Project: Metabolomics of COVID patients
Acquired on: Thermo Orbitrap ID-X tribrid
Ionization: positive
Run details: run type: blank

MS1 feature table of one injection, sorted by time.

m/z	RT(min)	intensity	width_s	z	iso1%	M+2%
333.2766	11.31	3.3e5	8	-	-	-
348.2380	11.31	2.8e5	8	-	-	-
384.3470	11.31	2.5e5	4	-	-	-
123.9827	11.31	2.2e5	2	-	-	-
251.1254	11.32	7.1e5	14	-	-	-
199.0941	11.32	5.8e5	22	-	-	-
225.1462	11.32	3.4e5	33	-	-	-
181.1223	11.32	3.3e5	7	-	-	-
226.2246	11.32	3.1e5	4	-	-	-
369.2973	11.32	1.9e6	5	1	22	-
327.2947	11.32	8.7e5	13	-	-	-
169.0858	11.32	5.9e5	4	-	-	-
138.9517	11.32	5.8e5	6	-	-	-
343.1726	11.32	4.9e5	23	-	-	-
213.1097	11.32	4.2e5	28	-	-	-
314.2593	11.32	3.5e5	6	-	-	-
153.1273	11.32	2.6e5	6	-	-	-
88.1123	11.32	2.4e5	6	-	-	-
368.3034	11.33	1.5e6	62	-	-	-
347.3154	11.33	7.3e5	5	-	-	-
239.1254	11.33	6.5e5	30	-	-	-
394.2823	11.33	3.7e5	12	-	-	-
427.3893	11.33	3.1e5	6	-	-	-
267.1566	11.33	3.1e5	4	-	-	-
225.0734	11.33	2.9e5	6	-	-	-
335.2194	11.33	2.6e5	7	-	-	-
415.2549	11.33	2.5e5	3	-	-	-
353.1937	11.33	2.4e5	4	-	-	-
179.0679	11.33	2.2e5	5	-	-	-
137.0961	11.34	4.0e5	12	-	-	-
113.0599	11.34	3.5e5	12	-	-	-
279.1204	11.34	3.3e5	27	-	-	-
250.9922	11.34	2.5e5	6	-	-	-
179.1058	11.34	2.3e5	5	-	-	-
130.9652	11.34	4.9e5	5	-	-	-
402.3761	11.34	3.7e5	22	-	-	-
159.9822	11.34	3.0e5	10	-	-	-
455.2252	11.34	2.5e5	5	-	-	-
106.9639	11.35	2.0e6	37	-	-	-
383.2038	11.35	4.2e5	20	-	-	-
413.2146	11.35	3.4e5	16	-	-	-
395.2038	11.35	3.2e5	18	-	-	-
183.1380	11.35	3.0e5	4	-	-	-
227.2006	11.36	4.0e5	25	-	-	-
183.1014	11.36	3.9e5	4	-	-	-
101.0599	11.36	3.0e5	12	-	-	-
459.2435	11.36	2.9e5	15	-	-	-
269.2749	11.36	2.7e5	3	-	-	-
280.1391	11.36	2.5e5	17	-	-	-
362.2536	11.36	2.2e5	4	-	-	-
357.3092	11.36	9.1e5	5	-	-	-
219.0475	11.36	6.6e5	18	-	-	-
205.0859	11.36	5.0e5	6	-	-	-
227.1254	11.37	8.7e5	25	-	-	-
269.1359	11.37	5.2e5	2	-	-	-
182.9023	11.37	3.6e5	7	-	-	-
445.2654	11.37	3.2e5	10	-	-	-
457.2407	11.37	2.9e5	5	-	-	-
69.0701	11.37	2.6e5	3	-	-	-
279.1017	11.37	2.4e5	12	-	-	-
311.1829	11.37	2.3e5	8	-	-	-
217.9112	11.37	2.3e5	3	-	-	-
75.0263	11.38	2.4e6	5	-	-	-
121.9873	11.38	7.1e5	11	-	-	-
163.0605	11.38	5.0e5	34	-	-	-
132.9028	11.38	5.0e5	25	-	-	-
139.0754	11.38	3.3e5	35	-	-	-
265.1409	11.38	2.7e5	6	-	-	-
332.2068	11.38	2.7e5	16	-	-	-
211.1314	11.38	2.6e5	12	-	-	-
86.9560	11.38	2.6e5	2	-	-	-
228.2322	11.38	2.5e5	10	-	-	-
102.0119	11.38	2.5e5	8	-	-	-
100.1122	11.38	2.3e5	2	-	-	-
255.1567	11.38	1.3e6	32	-	-	-
343.2931	11.38	6.8e5	4	-	-	-
369.1881	11.38	4.0e5	24	-	-	-
397.3017	11.38	4.0e5	11	-	-	-
245.0332	11.38	3.8e5	21	-	-	-
193.1951	11.38	2.2e5	2	-	-	-
227.1009	11.38	2.2e5	4	-	-	-
447.2228	11.38	2.2e5	3	-	-	-
91.9567	11.39	3.3e5	9	-	-	-
381.3066	11.39	3.2e5	10	-	-	-
418.2797	11.39	3.1e5	10	-	-	-
171.0652	11.39	2.9e5	3	-	-	-
313.9569	11.39	2.3e5	5	-	-	-
88.9534	11.40	8.6e5	37	-	-	-
257.2474	11.40	2.7e5	6	-	-	-
244.1906	11.40	2.6e5	4	-	-	-
404.2643	11.40	2.6e5	3	-	-	-
109.0493	11.40	2.5e5	9	-	-	-
127.0755	11.40	2.4e5	16	-	-	-
216.9112	11.40	1.1e6	30	-	-	-
325.3027	11.40	7.8e5	8	-	-	-
325.2742	11.40	3.9e5	5	-	-	-
522.4313	11.40	3.3e5	7	2	71	-
387.3257	11.40	3.3e5	3	-	-	-
256.2351	11.40	3.1e5	10	-	-	-
291.1116	11.40	2.9e5	4	-	-	-
